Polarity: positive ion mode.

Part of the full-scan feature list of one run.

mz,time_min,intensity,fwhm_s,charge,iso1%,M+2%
413.763,0.14,4.5e0,8,-,-,-
138.972,0.15,2.9e1,8,-,-,-
100.962,0.15,1.9e1,8,-,-,-
381.839,0.15,1.1e1,7,-,-,-
149.943,0.17,1.4e1,5,-,-,-
410.785,0.17,8.1e0,18,-,-,-
496.694,0.17,4.1e0,11,-,-,-
223.065,0.19,1.5e1,8,-,-,-
124.956,0.19,1.1e1,23,-,-,-
304.845,0.19,1.1e1,6,-,-,-
179.069,0.19,8.1e0,8,-,-,-
258.882,0.19,5.5e0,8,-,-,-
159.963,0.20,1.3e1,6,-,-,-
101.007,0.22,1.1e1,6,-,-,-
306.889,0.22,1.0e1,11,-,-,-
295.877,0.24,8.0e0,8,-,-,-
151.079,0.24,4.1e0,8,-,-,-
260.879,0.26,1.2e1,7,-,-,-
299.071,0.26,1.1e1,10,-,-,-
300.855,0.27,2.0e1,13,-,-,-
383.836,0.27,1.3e1,11,-,-,-
156.965,0.27,1.2e1,8,-,-,-
113.939,0.27,1.1e1,15,-,-,-
100.009,0.27,9.2e0,15,-,-,-
343.809,0.27,9.1e0,6,-,-,-
165.975,0.29,1.1e1,7,-,-,-
396.794,0.29,3.0e0,7,-,-,-
182.962,0.31,3.4e1,15,-,-,-
380.834,0.31,1.3e1,12,-,-,-
298.077,0.31,8.1e0,11,-,-,-
171.150,0.31,4.1e0,10,-,-,-
377.836,0.32,1.1e1,20,-,-,-
133.974,0.32,8.1e0,5,-,-,-
347.810,0.32,6.3e0,11,-,-,-
379.838,0.34,1.1e1,15,-,-,-
101.504,0.34,1.0e1,10,-,-,-
103.962,0.36,2.1e1,36,-,-,-
100.968,0.36,1.8e1,10,-,-,-
391.257,0.36,5.1e0,5,-,-,-
631.573,0.36,4.1e0,12,-,-,-
546.668,0.37,9.1e0,8,-,-,-
147.954,0.39,2.7e1,6,-,-,-
113.962,0.39,2.6e1,20,-,-,-
223.061,0.39,2.5e1,16,-,-,-
128.031,0.39,1.5e1,5,-,-,-
110.976,0.39,1.1e1,22,-,-,-
223.985,0.39,7.1e0,5,-,-,-
126.970,0.41,1.6e1,12,-,-,-
112.957,0.41,1.2e1,30,-,-,-
195.914,0.41,1.2e1,18,-,-,-
153.959,0.41,9.1e0,8,-,-,-
265.872,0.43,1.4e1,8,-,-,-
282.056,0.43,9.1e0,13,-,-,-
109.963,0.43,8.1e0,14,-,-,-
519.690,0.43,7.1e0,10,-,-,-
297.078,0.44,3.4e1,14,-,-,-
140.954,0.44,3.1e1,8,-,-,-
161.969,0.44,1.5e1,17,-,-,-
127.970,0.44,4.1e0,12,-,-,-
146.957,0.46,2.2e1,17,-,-,-
302.853,0.46,1.1e1,10,-,-,-
144.962,0.48,2.2e1,15,-,-,-
243.886,0.48,6.1e0,10,-,-,-
100.012,0.49,9.1e0,9,-,-,-
294.851,0.49,6.1e0,6,-,-,-
185.982,0.51,2.2e1,14,-,-,-
142.957,0.51,1.4e1,5,-,-,-
283.042,0.51,7.1e0,8,-,-,-
101.093,0.51,4.1e0,13,-,-,-
102.506,0.51,4.1e0,8,-,-,-
147.950,0.53,3.5e1,15,-,-,-
138.973,0.53,2.3e1,19,-,-,-
381.840,0.53,1.4e1,3,-,-,-
119.957,0.53,7.1e0,10,-,-,-
125.963,0.54,3.5e1,11,-,-,-
178.987,0.54,1.4e1,6,-,-,-
155.969,0.54,1.0e1,13,-,-,-
109.970,0.56,1.1e1,5,-,-,-
733.554,0.56,3.0e0,9,-,-,-
155.002,0.58,1.1e1,13,-,-,-
435.736,0.58,6.1e0,8,-,-,-
171.973,0.60,3.0e0,7,-,-,-
381.831,0.61,1.2e1,6,-,-,-
105.958,0.61,7.1e0,7,-,-,-
410.781,0.63,1.1e1,10,-,-,-
329.832,0.63,5.1e0,9,-,-,-
183.968,0.65,1.6e1,5,-,-,-
384.828,0.65,1.6e1,6,-,-,-
161.967,0.65,1.5e1,6,-,-,-
117.932,0.65,1.3e1,9,-,-,-
447.748,0.65,8.1e0,9,-,-,-
182.965,0.66,3.0e1,7,-,-,-
163.962,0.66,1.4e1,12,-,-,-
156.969,0.66,9.5e0,5,-,-,-
169.050,0.90,2.4e1,3,-,-,-
539.056,0.97,2.4e1,5,-,-,-
479.034,0.99,2.9e1,8,-,-,-
475.059,0.99,2.8e1,8,-,-,-
177.018,1.00,3.5e1,6,-,-,-
646.912,1.02,3.6e1,11,-,-,-
372.014,1.02,3.3e1,9,-,-,-
611.966,1.02,3.2e1,7,-,-,-
123.008,1.02,3.1e1,7,-,-,-
567.889,1.02,3.0e1,6,-,-,-
364.002,1.02,2.0e1,6,-,-,-
552.909,1.04,3.3e1,11,-,-,-
203.001,1.04,2.0e1,13,-,-,-
570.894,1.05,3.2e1,13,-,-,-
125.981,1.05,2.4e1,16,-,-,-
434.869,1.05,1.3e1,4,-,-,-
280.970,1.05,1.0e1,6,-,-,-
562.890,1.09,3.6e1,7,-,-,-
579.863,1.11,2.5e1,6,-,-,-
201.955,1.11,1.2e1,9,-,-,-
215.954,1.11,1.2e1,12,-,-,-
581.859,1.12,3.1e1,9,-,-,-
275.973,1.12,3.0e1,9,-,-,-
642.916,1.12,2.9e1,9,-,-,-
366.963,1.12,2.7e1,11,-,-,-
554.923,1.12,1.8e1,4,-,-,-
517.825,1.12,1.7e1,8,-,-,-
674.916,1.12,1.5e1,6,-,-,-
364.959,1.14,3.2e1,8,-,-,-
368.966,1.14,2.9e1,6,-,-,-
460.978,1.14,2.9e1,12,-,-,-
303.935,1.14,2.7e1,10,-,-,-
100.509,1.14,1.1e1,10,-,-,-
333.925,1.16,3.5e1,10,-,-,-
390.929,1.16,3.3e1,6,-,-,-
262.964,1.16,3.3e1,5,-,-,-
393.927,1.16,3.2e1,9,-,-,-
521.840,1.16,2.6e1,8,-,-,-
135.029,1.16,1.7e1,13,-,-,-
394.928,1.17,2.8e1,15,-,-,-
123.009,1.17,1.6e1,5,-,-,-
221.080,1.17,1.0e1,18,-,-,-
451.845,1.19,3.4e1,8,-,-,-
773.777,1.19,1.6e1,8,-,-,-
100.009,1.19,6.1e0,7,-,-,-
190.946,1.21,3.6e1,17,-,-,-
189.953,1.21,3.2e1,8,-,-,-
232.971,1.22,2.7e1,6,-,-,-
294.953,1.22,2.1e1,5,-,-,-
235.965,1.22,1.7e1,11,-,-,-
126.968,1.24,1.7e1,17,-,-,-
144.962,1.26,1.5e1,9,-,-,-
382.847,1.26,1.3e1,8,-,-,-
182.960,1.28,2.6e1,35,-,-,-
113.963,1.28,1.8e1,10,-,-,-
125.968,1.29,2.6e1,8,-,-,-
138.975,1.29,1.2e1,9,-,-,-
188.975,1.29,1.1e1,6,-,-,-
110.007,1.31,2.1e1,10,-,-,-
298.087,1.31,1.6e1,10,-,-,-
146.957,1.31,1.2e1,17,-,-,-
137.960,1.33,1.5e1,11,-,-,-
124.038,1.33,1.3e1,7,-,-,-
105.959,1.33,6.1e0,10,-,-,-
114.956,1.34,3.2e1,16,-,-,-
380.844,1.34,1.2e1,11,-,-,-
137.964,1.36,1.9e1,16,-,-,-
130.967,1.36,1.5e1,7,-,-,-
333.869,1.38,1.1e1,8,-,-,-
100.010,1.38,9.1e0,4,-,-,-
398.842,1.38,6.1e0,8,-,-,-
383.836,1.39,1.5e1,4,-,-,-
108.961,1.39,1.0e1,9,-,-,-
154.967,1.41,3.3e1,28,-,-,-
147.947,1.43,2.2e1,11,-,-,-
110.977,1.43,1.2e1,18,-,-,-
100.958,1.43,1.1e1,6,-,-,-
382.833,1.43,1.0e1,9,-,-,-
298.861,1.43,9.1e0,7,-,-,-
113.966,1.45,1.3e1,6,-,-,-
229.973,1.46,1.9e1,5,-,-,-
198.999,1.48,3.5e1,5,-,-,-
330.114,1.48,3.2e1,4,-,-,-
131.031,1.48,2.0e1,8,-,-,-
335.973,1.48,1.9e1,6,-,-,-
162.017,1.48,1.7e1,6,-,-,-
223.060,1.50,2.0e1,13,-,-,-
155.972,1.50,1.9e1,17,-,-,-
153.953,1.50,7.8e0,16,-,-,-
188.986,1.51,3.6e1,10,-,-,-
355.942,1.51,3.1e1,5,-,-,-
357.935,1.53,2.7e1,4,-,-,-
426.974,1.53,2.7e1,7,-,-,-
293.966,1.53,2.2e1,7,-,-,-
328.972,1.53,1.5e1,7,-,-,-
156.973,1.53,1.5e1,9,-,-,-
189.979,1.53,1.0e1,8,-,-,-
223.988,1.53,8.6e0,12,-,-,-
631.797,1.53,5.4e0,7,-,-,-
435.860,1.56,2.4e1,10,-,-,-
117.963,1.58,3.6e1,11,-,-,-
137.962,1.58,2.5e1,3,-,-,-
147.949,1.58,2.2e1,13,-,-,-
223.066,1.58,2.1e1,9,-,-,-
346.118,1.58,1.8e1,7,-,-,-
154.964,1.60,2.8e1,13,-,-,-
108.960,1.60,1.2e1,13,-,-,-
110.972,1.60,7.2e0,10,-,-,-
128.954,1.62,1.4e1,5,-,-,-
110.006,1.62,6.6e0,8,-,-,-
376.858,1.63,1.6e1,7,-,-,-
298.077,1.63,1.6e1,9,-,-,-
488.814,1.63,9.1e0,10,-,-,-
137.963,1.65,2.8e1,22,-,-,-
378.844,1.65,7.1e0,9,-,-,-
328.970,1.67,1.1e1,9,-,-,-
110.011,1.67,7.8e0,13,-,-,-
217.958,1.68,3.5e1,9,-,-,-
404.958,1.68,2.0e1,6,-,-,-
308.953,1.68,1.9e1,6,-,-,-
359.941,1.68,1.1e1,7,-,-,-
529.824,1.68,7.1e0,6,-,-,-
189.963,1.68,6.1e0,9,-,-,-
233.965,1.70,3.2e1,8,-,-,-
281.050,1.70,2.6e1,30,-,-,-
324.966,1.70,2.2e1,7,-,-,-
117.017,1.70,2.1e1,6,-,-,-
411.032,1.70,2.1e1,14,-,-,-
322.962,1.70,1.2e1,6,-,-,-
298.009,1.70,1.2e1,6,-,-,-
345.997,1.70,9.3e0,8,-,-,-
406.946,1.72,9.6e0,8,-,-,-
224.968,1.73,3.4e1,10,-,-,-
226.972,1.73,1.2e1,10,-,-,-
209.967,1.73,8.1e0,4,-,-,-
126.968,1.75,1.2e1,13,-,-,-
110.979,1.75,7.4e0,13,-,-,-
100.075,1.77,1.5e1,8,-,-,-
298.086,1.79,1.3e1,9,-,-,-
128.029,1.79,1.2e1,10,-,-,-
225.064,1.79,7.1e0,9,-,-,-
114.956,1.80,2.5e1,15,-,-,-
103.964,1.80,1.6e1,17,-,-,-
299.072,1.80,1.4e1,9,-,-,-
384.829,1.80,1.4e1,6,-,-,-
382.843,1.80,1.0e1,10,-,-,-
223.064,1.82,2.0e1,18,-,-,-
130.969,1.82,1.7e1,13,-,-,-
103.959,1.82,9.1e0,8,-,-,-
308.087,1.84,3.2e1,4,-,-,-
154.968,1.84,3.2e1,20,-,-,-
182.964,1.84,2.6e1,11,-,-,-
125.968,1.84,2.0e1,9,-,-,-
187.976,1.84,1.9e1,9,-,-,-
634.141,1.85,1.7e1,4,-,-,-
236.945,1.85,1.2e1,10,-,-,-
117.931,1.85,1.2e1,10,-,-,-
157.976,1.89,9.7e0,7,-,-,-
308.079,1.90,3.1e1,4,-,-,-
258.976,1.90,1.2e1,7,-,-,-
178.986,1.90,9.6e0,8,-,-,-
380.838,1.99,1.7e1,12,-,-,-
381.836,1.99,1.1e1,8,-,-,-
388.849,1.99,9.0e0,7,-,-,-
114.961,2.01,3.5e1,16,-,-,-
149.942,2.01,1.1e1,6,-,-,-
126.966,2.02,1.2e1,15,-,-,-
116.971,2.02,9.1e0,7,-,-,-
382.838,2.04,2.1e1,31,-,-,-
267.890,2.04,1.6e1,5,-,-,-
298.079,2.06,1.5e1,8,-,-,-
108.962,2.06,1.5e1,11,-,-,-
625.143,2.07,2.3e1,4,-,-,-
112.957,2.07,1.5e1,6,-,-,-
201.004,2.07,5.1e0,6,-,-,-
153.129,2.09,8.7e0,12,-,-,-
213.956,2.11,1.2e1,9,-,-,-
381.827,2.11,8.4e0,6,-,-,-
155.002,2.11,8.1e0,7,-,-,-
147.948,2.13,2.3e1,33,-,-,-
103.962,2.13,1.4e1,10,-,-,-
155.971,2.13,1.0e1,8,-,-,-
109.971,2.13,9.1e0,11,-,-,-
188.978,2.13,8.1e0,11,-,-,-
113.963,2.14,3.2e1,12,-,-,-
109.965,2.14,1.3e1,6,-,-,-
385.843,2.16,1.1e1,10,-,-,-
117.932,2.16,1.1e1,22,-,-,-
232.975,2.16,8.3e0,9,-,-,-
124.961,2.16,7.8e0,11,-,-,-
183.965,2.16,6.4e0,7,-,-,-
142.991,2.18,3.7e1,22,-,-,-
140.947,2.18,2.7e1,6,-,-,-
178.988,2.18,2.1e1,13,-,-,-
386.832,2.18,1.3e1,6,-,-,-
185.984,2.19,2.5e1,6,-,-,-
125.962,2.19,1.9e1,11,-,-,-
231.970,2.19,1.7e1,10,-,-,-
383.841,2.19,1.4e1,9,-,-,-
144.959,2.21,1.5e1,7,-,-,-
304.853,2.21,9.5e0,9,-,-,-
254.861,2.21,7.1e0,7,-,-,-
124.957,2.23,1.2e1,15,-,-,-
153.956,2.23,1.1e1,6,-,-,-
223.056,2.23,9.8e0,8,-,-,-
108.959,2.24,2.0e1,15,-,-,-
171.145,2.24,7.1e0,19,-,-,-
128.950,2.26,2.6e1,12,-,-,-
281.045,2.26,2.0e1,26,-,-,-
137.962,2.28,3.1e1,19,-,-,-
267.894,2.28,1.6e1,17,-,-,-
155.967,2.28,1.3e1,6,-,-,-
153.123,2.28,8.1e0,17,-,-,-
243.880,2.28,7.1e0,10,-,-,-
302.850,2.30,1.1e1,5,-,-,-
127.973,2.30,8.1e0,6,-,-,-
146.952,2.33,9.1e0,9,-,-,-
108.963,2.38,1.8e1,11,-,-,-
112.957,2.38,1.5e1,14,-,-,-
379.840,2.38,1.1e1,9,-,-,-
306.885,2.40,1.2e1,7,-,-,-
391.281,2.40,5.9e0,6,-,-,-
161.965,2.41,1.7e1,7,-,-,-
313.901,2.41,1.2e1,5,-,-,-
185.988,2.45,3.6e1,6,-,-,-
204.084,2.45,2.5e1,3,-,-,-
178.991,2.45,1.5e1,6,-,-,-
102.507,2.45,8.2e0,28,-,-,-
925.366,2.47,8.1e0,4,-,-,-
291.884,2.47,8.0e0,12,-,-,-
133.975,2.48,2.6e1,6,-,-,-
111.017,2.48,2.1e1,12,-,-,-
223.990,2.48,8.6e0,7,-,-,-
135.971,2.50,1.7e1,24,-,-,-
119.959,2.52,1.5e1,13,-,-,-
153.957,2.52,1.4e1,3,-,-,-
298.858,2.53,1.8e1,5,-,-,-
144.964,2.53,1.6e1,4,-,-,-
130.966,2.55,2.2e1,18,-,-,-
155.967,2.55,1.2e1,7,-,-,-
391.278,2.57,1.1e1,9,-,-,-
102.091,2.57,7.1e0,11,-,-,-
114.966,2.60,2.2e1,9,-,-,-
185.982,2.60,2.0e1,14,-,-,-
223.061,2.62,2.2e1,6,-,-,-
103.963,2.62,1.4e1,10,-,-,-
298.084,2.62,7.1e0,5,-,-,-
158.078,2.64,2.9e1,8,-,-,-
385.840,2.64,1.9e1,4,-,-,-
156.968,2.64,1.4e1,10,-,-,-
187.922,2.64,1.1e1,9,-,-,-
178.985,2.67,1.3e1,10,-,-,-
109.966,2.67,1.1e1,14,-,-,-
133.974,2.69,3.7e1,24,-,-,-
128.952,2.69,3.2e1,79,-,-,-
108.964,2.69,1.9e1,9,-,-,-
130.966,2.70,2.2e1,12,-,-,-
103.960,2.70,1.4e1,11,-,-,-
101.508,2.72,2.7e1,6,-,-,-
380.840,2.72,2.0e1,18,-,-,-
102.506,2.72,1.2e1,11,-,-,-
278.883,2.72,8.1e0,10,-,-,-
382.838,2.74,2.1e1,11,-,-,-
300.851,2.74,9.1e0,8,-,-,-
158.001,2.74,9.1e0,5,-,-,-
155.004,2.75,2.0e1,14,-,-,-
160.038,2.75,1.5e1,7,-,-,-
223.060,2.75,9.1e0,7,-,-,-
142.990,2.77,2.5e1,8,-,-,-
383.838,2.77,1.5e1,17,-,-,-
298.851,2.77,1.4e1,13,-,-,-
108.514,2.77,1.1e1,13,-,-,-
147.952,2.79,2.1e1,11,-,-,-
110.975,2.79,1.1e1,15,-,-,-
179.066,2.79,8.1e0,7,-,-,-
111.017,2.81,2.5e1,8,-,-,-
281.053,2.81,1.5e1,17,-,-,-
126.964,2.81,1.2e1,12,-,-,-
125.965,2.82,3.1e1,8,-,-,-
108.960,2.82,2.5e1,21,-,-,-
135.968,2.82,1.9e1,11,-,-,-
156.988,2.82,1.7e1,10,-,-,-
384.838,2.84,1.6e1,5,-,-,-
112.953,2.84,1.5e1,14,-,-,-
382.833,2.86,1.8e1,27,-,-,-
116.953,2.86,1.1e1,10,-,-,-
178.990,2.87,1.6e1,23,-,-,-
223.980,2.87,1.1e1,8,-,-,-
146.060,2.87,7.1e0,8,-,-,-
297.072,2.89,1.8e1,8,-,-,-
113.937,2.89,6.4e0,6,-,-,-
114.963,2.91,2.8e1,11,-,-,-
100.960,2.91,2.0e1,23,-,-,-
187.924,2.91,1.1e1,21,-,-,-
153.125,2.91,7.1e0,4,-,-,-
178.984,2.92,1.7e1,7,-,-,-
300.857,2.92,1.3e1,7,-,-,-
379.832,2.92,1.2e1,13,-,-,-
297.077,2.94,2.7e1,18,-,-,-
181.923,2.94,9.1e0,13,-,-,-
102.010,2.94,6.1e0,16,-,-,-
142.987,2.96,2.9e1,12,-,-,-
108.963,2.96,1.5e1,10,-,-,-
161.970,2.98,1.1e1,9,-,-,-
223.056,2.98,8.1e0,9,-,-,-
108.513,2.99,1.3e1,4,-,-,-
